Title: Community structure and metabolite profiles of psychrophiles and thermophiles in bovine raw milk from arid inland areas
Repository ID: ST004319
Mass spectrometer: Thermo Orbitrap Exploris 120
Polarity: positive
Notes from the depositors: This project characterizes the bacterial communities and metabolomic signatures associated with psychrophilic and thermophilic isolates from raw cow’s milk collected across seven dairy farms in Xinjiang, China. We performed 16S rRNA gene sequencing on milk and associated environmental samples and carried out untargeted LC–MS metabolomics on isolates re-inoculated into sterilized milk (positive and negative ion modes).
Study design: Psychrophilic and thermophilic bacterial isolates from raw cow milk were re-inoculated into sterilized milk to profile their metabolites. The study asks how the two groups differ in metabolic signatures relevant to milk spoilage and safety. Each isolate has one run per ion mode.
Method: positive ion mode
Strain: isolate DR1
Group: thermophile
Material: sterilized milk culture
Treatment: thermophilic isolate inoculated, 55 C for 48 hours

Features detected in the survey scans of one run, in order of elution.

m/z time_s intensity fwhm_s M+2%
343.2105 338 1.3e5 3 -
206.1215 338 7.5e4 3 -
632.4414 338 6.9e4 3 -
271.1889 339 2.9e5 3 -
242.2122 339 2.2e5 5 -
724.5925 339 1.7e5 3 -
277.1803 339 1.2e5 3 -
262.2537 339 1.1e5 3 -
249.2068 339 9.6e4 3 -
610.4282 339 7.2e4 3 -
360.3482 339 5.4e5 2 -
516.8550 339 1.2e5 3 -
571.2376 339 1.2e5 3 -
300.3267 339 1.2e5 2 -
333.2053 339 1.1e5 12 -
286.2746 339 1.1e5 3 -
199.0156 339 8.4e4 12 -
275.2012 339 8.0e4 2 -
634.9187 339 6.6e4 3 -
124.0902 339 6.1e4 2 -
522.3540 339 5.7e4 8 -
311.2229 339 7.8e4 5 -
536.3363 339 6.7e4 4 -
282.2225 339 5.9e4 2 -
186.9815 339 1.9e5 46 -
224.1076 339 1.0e5 5 -
282.2800 339 7.7e4 4 -
377.7042 339 6.9e4 2 -
612.9059 339 6.5e4 3 -
100.5101 340 6.1e5 20 -
144.9572 340 2.0e5 37 -
519.8225 340 1.9e5 3 -
162.9678 340 1.3e5 39 -
100.5130 340 1.3e5 18 -
360.2807 340 9.6e4 5 -
334.3114 340 6.9e4 22 -
267.1963 340 6.1e4 11 -
430.9884 340 5.5e4 2 -
113.0170 340 2.4e5 47 -
131.5338 340 2.4e5 31 -
207.0181 340 1.6e5 29 -
228.2691 340 1.5e5 2 -
132.5315 340 1.2e5 13 -
184.0020 340 1.0e5 24 -
108.0230 340 9.5e4 22 -
588.4152 340 7.9e4 4 -
360.3294 340 7.5e4 6 -
539.1649 340 6.8e4 4 -
415.2124 340 2.7e5 3 -
460.2709 340 1.3e5 2 -
398.3878 340 5.6e4 4 -
437.1947 341 5.9e5 2 -
119.0139 341 2.5e5 35 -
254.2124 341 8.1e4 2 -
430.6540 341 6.4e4 4 -
276.1943 341 1.1e5 2 -
298.2748 341 6.6e4 7 -
113.9639 341 3.2e5 13 -
208.0159 341 1.3e5 41 -
408.3130 341 1.0e5 3 -
679.2839 341 6.0e4 2 -
253.1805 341 5.5e4 8 -
667.1775 341 5.4e4 1 -
201.1967 341 7.2e4 3 -
357.2180 342 3.3e5 2 -
139.9882 342 3.2e5 55 -
319.2267 342 8.5e4 3 -
393.6194 342 7.6e4 2 -
727.5008 342 6.9e4 3 -
130.0866 342 5.9e4 7 -
185.9839 342 5.6e5 52 -
290.2857 342 5.7e4 2 -
316.3409 342 6.4e5 2 -
316.2972 342 5.7e5 3 -
316.3533 342 2.1e5 2 -
544.3504 342 1.2e5 2 -
207.1380 342 1.1e5 2 -
140.9861 342 1.1e5 34 -
978.7705 342 8.3e4 3 -
306.2803 342 8.0e4 2 -
363.1968 342 7.1e4 8 -
816.6508 342 6.8e4 7 -
234.0919 342 5.7e4 3 -
395.1692 342 5.7e4 3 -
316.2900 343 2.9e5 2 -
434.3206 343 1.8e5 3 -
443.2892 343 1.7e5 2 -
112.5200 343 1.5e5 9 -
116.0709 343 1.3e5 78 -
847.7006 343 1.2e5 3 -
376.3429 343 1.1e5 2 -
331.2646 343 8.0e4 4 -
566.3328 343 7.8e4 2 -
566.4024 343 7.4e4 2 -
166.9893 343 7.3e4 24 -
360.6152 343 6.9e4 2 -
298.3115 343 6.6e4 3 -
412.3070 343 2.9e5 3 -
364.6962 343 7.8e4 8 -
758.2231 343 7.1e4 3 -
433.4011 343 6.1e4 2 -
365.1736 343 5.8e4 5 -
126.0553 343 5.7e4 33 -
235.1699 343 5.5e4 24 -
295.2276 343 2.5e5 5 -
286.3113 343 2.1e5 3 -
382.3301 343 2.1e5 2 -
703.5063 343 6.6e4 2 -
384.3118 343 2.4e5 3 -
434.8219 343 1.2e5 3 -
343.3331 343 1.0e5 3 -
600.0643 343 8.3e4 3 -
285.0766 343 7.7e4 2 -
242.2850 344 1.5e5 6 -
177.0550 344 9.3e4 3 -
308.2959 344 7.9e4 18 -
767.6164 344 6.1e4 4 -
130.5219 344 1.4e5 45 -
570.7139 344 7.0e4 3 -
330.3378 344 6.1e4 4 -
184.4859 344 5.9e4 6 -
395.1839 344 5.5e4 3 -
143.9594 344 6.2e4 32 -
492.2948 345 3.5e5 2 -
177.1279 345 8.7e4 5 -
847.9017 345 7.2e4 4 -
317.1368 345 1.1e5 5 -
324.1484 345 6.6e4 2 -
683.4749 345 5.7e4 6 -
297.1682 345 3.0e5 2 -
331.0032 345 2.2e5 3 -
251.0009 345 1.2e5 3 -
685.9531 345 6.2e4 4 -
415.3562 345 5.6e4 3 -
327.0091 346 6.5e5 3 97
345.6051 346 5.6e5 9 -
340.2854 346 5.0e5 3 -
344.3168 346 1.9e5 3 -
311.1861 346 1.9e5 3 -
112.5199 346 9.4e4 3 -
252.9978 346 7.3e4 3 -
585.7240 346 6.1e4 3 -
571.0479 346 6.1e4 4 -
302.3062 346 1.7e5 3 -
452.1541 346 3.5e5 3 -
330.3013 346 2.8e5 4 -
447.1987 346 2.1e5 3 -
475.2299 346 1.4e5 3 -
309.2068 346 6.2e4 4 -
331.1897 346 5.4e4 3 -
406.3302 347 2.6e5 11 -
219.1386 347 1.6e5 3 -
256.3007 347 1.5e5 3 -
665.4618 347 6.7e4 3 -
495.3011 347 5.7e4 15 -
140.0685 347 2.0e5 8 -
338.2677 347 1.1e5 2 -
167.1071 347 9.0e4 4 -
371.3289 347 8.1e4 3 -
298.2749 347 6.6e4 2 -
345.9395 348 4.0e5 8 -
517.9039 348 1.5e5 7 -
541.3624 348 8.2e4 4 -
286.3113 348 3.2e5 3 -
296.2954 348 8.8e4 2 -
556.0381 348 6.4e4 4 -
639.4490 348 5.7e4 4 -
374.3640 348 2.0e5 3 -
300.3270 348 1.2e5 3 -
476.3247 348 1.2e5 2 -
407.3028 348 8.8e4 2 -
648.7628 348 6.7e4 3 -
773.4954 348 6.5e5 2 14
419.3028 348 4.3e5 2 -
387.1942 348 1.9e5 2 -
796.5719 348 1.9e5 2 -
558.2311 348 1.6e5 3 -
751.5129 348 1.6e5 2 -
181.0864 348 1.5e5 4 -
414.2164 348 1.5e5 2 -
237.6062 348 1.0e5 2 -
236.1067 348 6.9e4 2 -
429.3729 348 5.9e4 12 -
616.1790 348 5.9e4 5 -
361.2363 348 5.9e4 7 -
563.1863 349 3.3e5 3 -
130.0502 349 2.3e5 179 -
358.3326 349 2.3e5 2 -
409.1763 349 1.1e5 2 -
322.1325 349 9.9e4 2 -
586.2625 349 9.4e4 4 -
255.1961 349 8.3e4 5 -
237.1856 349 7.0e4 5 -
663.9398 349 5.7e4 4 -
449.3498 349 8.1e4 2 -
619.4112 349 6.4e4 4 -
277.1786 349 1.3e5 4 -
302.1218 349 1.2e5 3 -
412.4160 349 6.6e4 2 -
362.2697 349 6.0e4 2 -
